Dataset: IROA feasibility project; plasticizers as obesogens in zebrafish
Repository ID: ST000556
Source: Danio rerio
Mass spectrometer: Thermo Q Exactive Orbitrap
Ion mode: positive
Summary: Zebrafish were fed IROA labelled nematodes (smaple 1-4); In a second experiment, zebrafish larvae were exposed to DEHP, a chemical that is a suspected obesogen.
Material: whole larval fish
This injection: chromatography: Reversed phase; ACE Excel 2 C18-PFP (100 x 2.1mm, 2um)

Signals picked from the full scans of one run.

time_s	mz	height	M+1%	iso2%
5	75.055	8.0e4	-	-
5	125.964	5.2e4	-	-
5	162.002	4.9e4	-	-
5	125.530	4.8e4	-	-
5	178.990	4.6e4	-	-
5	128.950	8.8e4	-	-
5	165.982	5.3e4	-	-
5	184.485	4.7e4	-	-
5	226.951	4.7e4	-	-
5	115.050	8.3e4	-	-
6	93.021	6.9e4	-	-
7	152.947	5.1e4	-	-
7	82.537	3.6e5	-	-
7	99.055	1.2e5	-	-
7	172.977	7.9e4	-	-
8	101.034	8.0e4	-	-
9	86.035	8.6e4	-	-
9	87.044	5.8e4	-	-
9	176.972	3.9e5	-	-
9	96.002	8.3e4	-	-
9	102.055	8.0e4	-	-
9	190.003	5.4e4	-	-
9	161.969	1.2e5	-	-
10	94.005	2.4e5	-	-
10	186.956	1.8e5	5	-
10	101.059	6.6e4	-	-
10	74.060	3.0e5	5	-
11	113.034	5.7e4	-	-
12	115.075	6.1e4	-	-
13	108.536	1.1e5	-	-
13	100.039	1.0e5	-	-
13	148.039	6.7e4	-	-
13	114.971	6.3e4	-	-
14	88.039	1.0e5	-	-
16	119.081	1.5e5	-	-
17	127.967	6.0e4	-	-
18	116.053	2.4e5	-	-
18	97.029	1.9e5	-	-
19	177.980	5.6e4	-	-
19	88.076	1.3e5	-	-
19	120.077	7.7e4	-	-
24	104.034	5.2e4	-	-
25	157.973	8.4e4	-	-
28	156.042	3.2e5	-	-
30	193.989	6.2e4	-	-
31	167.977	7.2e4	-	-
32	83.022	2.7e5	-	-
33	98.984	2.2e5	-	-
33	166.029	6.4e4	-	-
34	125.002	3.1e5	-	-
34	97.008	2.5e5	-	-
34	198.001	1.5e5	-	-
34	161.050	1.3e5	-	-
34	152.997	1.1e5	-	-
34	138.034	1.1e5	-	-
34	174.984	1.0e5	-	-
34	141.978	7.4e4	-	-
34	201.992	5.7e4	-	-
34	171.034	5.5e4	-	-
34	124.019	4.6e4	-	-
34	144.023	7.5e4	-	-
34	116.976	7.4e4	-	-
34	172.018	7.2e4	-	-
34	134.003	5.4e4	-	-
34	134.987	2.1e5	-	-
34	106.008	8.7e4	-	-
34	199.029	7.4e4	-	-
34	88.981	5.2e4	-	-
34	179.991	1.2e5	-	-
35	140.982	4.7e4	-	-
35	215.993	2.7e5	18	-
35	89.545	2.1e5	-	-
35	74.032	1.8e5	-	-
35	207.985	1.5e5	-	-
35	184.969	9.4e4	-	-
35	224.955	8.0e4	-	-
35	181.987	6.5e4	-	-
35	164.040	6.3e4	-	-
35	141.050	4.8e4	-	-
35	79.520	4.0e5	-	-
35	71.029	2.8e5	-	-
35	195.025	2.5e5	-	-
35	154.036	2.4e5	-	-
35	152.951	2.2e5	-	-
35	92.043	1.9e5	-	-
35	100.029	1.8e5	-	-
35	139.527	1.6e5	-	-
35	170.040	1.5e5	-	-
35	118.035	1.4e5	-	-
35	163.045	1.2e5	-	-
35	165.051	1.1e5	-	-
35	117.991	9.8e4	-	-
35	220.981	9.6e4	-	-
35	231.970	9.6e4	-	-
35	187.056	9.5e4	-	-
35	123.013	9.0e4	-	-
35	80.035	8.3e4	-	-
35	94.521	8.1e4	-	-
35	208.954	8.0e4	-	-
35	124.500	8.0e4	-	-
35	79.516	7.6e4	-	-
35	149.023	7.6e4	-	-
35	137.007	6.4e4	-	-
35	267.928	6.1e4	-	-
35	131.481	6.0e4	-	-
35	273.954	5.8e4	-	-
35	130.492	5.2e4	-	-
35	244.946	4.8e4	-	-
35	218.984	3.9e5	-	-
35	95.044	3.4e5	-	-
35	84.038	3.3e5	-	-
35	223.989	2.8e5	-	-
35	82.022	2.7e5	-	-
35	118.984	2.6e5	16	57
35	81.014	2.6e5	-	-
35	91.524	2.4e5	-	-
35	99.003	2.3e5	-	-
35	74.531	2.0e5	-	-
35	147.025	2.0e5	-	-
35	102.535	1.9e5	-	-
35	114.004	1.8e5	-	-
35	200.973	1.7e5	-	-
35	97.991	1.5e5	-	-
35	88.521	1.4e5	-	-
35	219.984	1.4e5	-	-
35	173.030	1.4e5	-	-
35	70.979	1.4e5	-	-
35	126.998	1.3e5	-	-
35	108.536	1.3e5	-	-
35	263.933	1.1e5	-	-
35	260.010	1.0e5	-	-
35	261.005	9.2e4	-	-
35	190.002	8.3e4	-	-
35	138.986	8.2e4	-	-
35	154.497	8.0e4	-	-
35	80.016	7.9e4	-	-
35	92.040	7.7e4	-	-
35	104.030	7.2e4	-	-
35	140.029	7.2e4	-	-
35	124.989	6.9e4	-	-
35	140.002	6.4e4	-	-
35	182.962	6.1e4	-	-
35	106.037	5.6e4	-	-
35	108.988	5.3e4	-	-
35	202.970	5.0e4	-	-
35	116.001	4.7e4	-	-
35	104.008	3.7e5	-	-
35	91.024	3.7e5	-	-
35	144.992	2.8e5	-	-
35	243.001	2.5e5	-	-
35	94.545	2.4e5	-	-
35	142.035	2.4e5	-	-
35	142.989	2.2e5	-	-
35	185.023	2.1e5	-	-
35	198.940	2.0e5	-	-
35	97.534	1.9e5	-	-
35	232.928	1.8e5	-	-
35	127.003	1.8e5	-	-
35	101.025	1.5e5	12	-
35	199.927	1.2e5	-	-
35	106.539	1.1e5	-	-
35	136.509	1.0e5	-	-
35	147.516	9.5e4	-	-
35	92.024	9.0e4	-	-
35	210.950	8.8e4	-	-
35	265.929	8.6e4	-	-
35	100.529	8.4e4	-	-
35	281.942	8.3e4	-	-
35	140.961	8.3e4	-	-
35	96.526	8.0e4	-	-
35	133.983	7.6e4	-	-
35	134.992	7.5e4	-	-
35	170.029	6.8e4	-	-
35	115.495	6.1e4	-	-
35	171.006	6.0e4	-	-
35	71.530	5.7e4	-	-
35	225.986	5.5e4	-	-
35	208.989	5.5e4	-	-
35	155.513	5.1e4	-	-
35	141.921	5.0e4	-	-
36	162.007	3.4e5	-	-
36	114.987	3.0e5	-	-
36	214.917	3.0e5	-	-
36	92.541	2.7e5	-	-
36	257.976	2.6e5	23	12
36	172.008	2.3e5	-	-
36	243.996	2.2e5	10	-
36	111.039	2.1e5	-	-
36	217.988	2.0e5	-	-
36	233.966	1.8e5	-	-
36	70.514	1.7e5	-	-
36	169.976	1.6e5	-	-
36	155.030	1.6e5	-	-
36	177.957	1.4e5	-	-
36	265.014	1.4e5	-	-
36	234.961	1.3e5	-	-
36	197.926	1.0e5	-	-
36	195.968	1.0e5	-	-
36	182.902	9.3e4	-	-
36	114.497	8.8e4	-	-
36	128.519	8.1e4	-	-
36	170.961	7.2e4	-	-
36	283.940	7.0e4	-	-
36	126.983	6.8e4	-	-
36	196.927	6.6e4	-	-
36	115.988	6.6e4	-	-
36	224.989	6.5e4	-	-
36	80.993	6.4e4	-	-
36	93.024	6.2e4	-	-
36	136.931	6.2e4	-	-
36	203.034	6.0e4	-	-
36	102.518	5.7e4	-	-
36	192.940	5.7e4	-	-
36	139.497	5.7e4	-	-
36	93.015	5.5e4	-	-
36	161.993	5.5e4	-	-
36	262.006	5.4e4	-	-
36	146.981	5.1e4	-	-
36	116.985	4.9e4	-	-
36	140.526	4.8e4	-	-
36	169.960	3.2e5	-	-
36	171.959	2.1e5	-	-
36	105.963	1.6e5	-	-
36	146.508	1.2e5	-	-
36	255.943	1.2e5	-	-
36	107.960	1.0e5	-	-
36	141.006	1.0e5	-	-
36	211.002	9.8e4	-	-
36	279.910	7.4e4	-	-
36	86.026	6.7e4	-	-
36	84.035	6.6e4	-	-
36	151.994	6.3e4	-	-
36	198.928	5.7e4	-	-
36	176.980	5.3e4	-	-
36	123.008	5.2e4	-	-
36	88.525	1.8e5	-	-
36	187.986	1.4e5	-	-
36	98.471	8.4e4	-	-
36	159.017	4.7e4	-	-
36	90.020	1.2e5	-	-
36	122.476	5.1e4	-	-
36	195.926	4.6e4	-	-
36	119.001	1.0e5	-	-
37	116.966	5.7e4	-	-
38	163.084	7.7e4	-	-
38	163.108	7.3e4	-	-
38	70.065	7.0e4	-	-
38	215.087	5.7e4	-	-
38	149.991	4.9e4	-	-
38	170.505	4.8e4	-	-
38	201.993	3.6e5	5	-
38	129.102	2.5e5	-	-
38	84.081	2.2e5	-	-
38	148.110	1.7e5	-	-
38	173.997	1.3e5	-	-
38	231.065	1.3e5	-	-
38	134.095	4.7e4	-	-
38	204.957	5.8e4	-	-
38	253.047	5.3e4	-	-
38	152.947	2.9e5	-	-
38	177.061	2.6e5	-	-
38	288.921	1.4e5	-	-
38	327.051	1.4e5	-	-
38	170.957	9.6e4	-	-
38	245.048	6.5e4	-	-
38	195.979	5.3e4	-	-
38	200.958	4.6e4	-	-
39	343.024	2.5e5	8	5
39	220.935	2.4e5	-	-
39	83.022	2.3e5	-	-
39	193.034	2.3e5	-	-
39	171.053	2.2e5	-	-
39	446.885	2.0e5	-	-
39	304.895	1.9e5	-	-
39	362.925	1.3e5	-	-
39	134.966	7.8e4	-	-
39	514.876	7.3e4	-	-
39	261.021	7.2e4	-	-
39	411.010	6.5e4	-	-
39	430.913	6.5e4	-	-
39	329.009	6.5e4	-	-
39	232.896	5.8e4	-	-
39	96.922	5.8e4	-	-
39	562.960	5.1e4	-	-
39	378.900	3.4e5	5	9
39	358.999	1.6e5	-	-
39	294.938	1.6e5	-	-
39	530.847	1.4e5	-	-
39	236.908	1.1e5	-	-
39	291.012	1.1e5	-	-
39	190.059	9.6e4	-	-
39	598.839	8.4e4	-	-
39	209.009	8.2e4	-	-
39	156.948	6.4e4	-	-
39	372.882	6.1e4	-	-
39	426.985	5.1e4	-	-
39	228.909	5.1e4	-	-
39	666.822	5.0e4	-	-
39	478.833	4.0e5	9	24
39	462.861	3.8e5	7	14
39	223.024	2.8e5	-	-
39	546.824	1.7e5	-	-
39	98.000	1.4e5	-	-
39	320.868	1.3e5	-	-
39	150.940	1.0e5	-	-
39	172.922	1.0e5	-	-
39	614.809	9.5e4	-	-
39	126.920	8.4e4	-	-
39	630.781	7.8e4	-	-
39	98.996	6.9e4	-	-
39	374.972	6.9e4	-	-
39	682.799	6.3e4	-	-
39	698.771	6.3e4	-	-
39	252.881	6.0e4	-	-
39	766.758	5.0e4	-	-
39	150.919	5.0e4	-	-
39	248.870	4.9e4	-	-
39	79.990	3.0e5	-	-
39	494.810	2.7e5	7	31
39	426.821	2.5e5	-	-
39	112.895	1.8e5	-	-
39	358.835	1.7e5	-	-
39	562.794	1.2e5	-	-
39	158.040	1.1e5	-	-
39	428.819	9.1e4	-	-
39	510.784	9.0e4	-	-
39	157.045	8.1e4	-	-
39	336.842	7.9e4	-	-
39	188.896	7.6e4	-	-
39	442.796	6.5e4	-	-
39	166.914	6.0e4	-	-
39	264.844	5.9e4	-	-
39	388.855	5.9e4	-	-
39	360.832	5.3e4	-	-
39	228.014	5.0e4	-	-
39	578.771	5.0e4	-	-
39	564.793	4.6e4	-	-
39	646.757	4.6e4	-	-
40	284.001	2.6e5	-	-
40	367.962	2.5e5	-	-
40	351.988	2.3e5	-	-
40	268.027	1.3e5	-	-
40	114.893	8.2e4	-	-
40	336.013	6.8e4	-	-
40	435.950	6.5e4	-	-
40	503.939	6.1e4	-	-
40	419.975	6.0e4	-	-
40	451.922	5.6e4	-	-
40	587.899	5.4e4	-	-
40	84.911	4.8e4	-	-
40	571.926	4.8e4	-	-
40	519.910	4.7e4	-	-
40	299.975	2.3e5	-	-
40	287.925	9.9e4	-	-
40	383.935	8.9e4	-	-
40	315.948	8.1e4	-	-
40	180.894	7.0e4	-	-
40	261.051	6.9e4	-	-
40	196.868	6.6e4	-	-
40	262.010	4.6e4	-	-
40	151.951	3.3e5	-	-
40	135.977	2.8e5	-	-
40	120.003	2.1e5	-	-
40	240.029	1.5e5	-	-
40	201.964	1.2e5	-	-
40	185.990	8.8e4	-	-
40	153.949	5.4e4	-	-
40	217.937	5.2e4	-	-
40	293.051	4.7e4	-	-
40	235.057	3.4e5	-	-
40	165.987	2.8e5	-	-
40	181.961	2.2e5	-	-
40	150.014	2.1e5	-	-
40	180.903	2.1e5	-	-
40	196.877	2.0e5	-	-
40	199.084	1.1e5	-	-
40	224.057	1.1e5	-	-
40	219.026	1.0e5	-	-
40	164.929	9.6e4	-	-
40	142.939	7.3e4	-	-
40	212.851	7.1e4	-	-
40	159.992	5.2e4	-	-
40	142.948	3.9e5	-	-
40	174.895	3.2e5	-	-
40	179.982	2.9e5	-	-
40	208.083	2.4e5	-	-
40	349.229	1.7e5	-	-
40	298.992	1.3e5	-	-
40	323.074	1.3e5	-	-
40	129.014	8.0e4	-	-
40	190.003	6.1e4	-	-
40	144.006	5.4e4	-	-
40	287.032	4.6e4	-	-
41	151.555	3.6e5	10	-
41	283.018	2.0e5	-	-
41	154.058	1.9e5	-	-
41	223.074	1.6e5	-	-
41	151.087	1.1e5	-	-
41	136.940	9.9e4	-	-
41	271.059	8.7e4	-	-
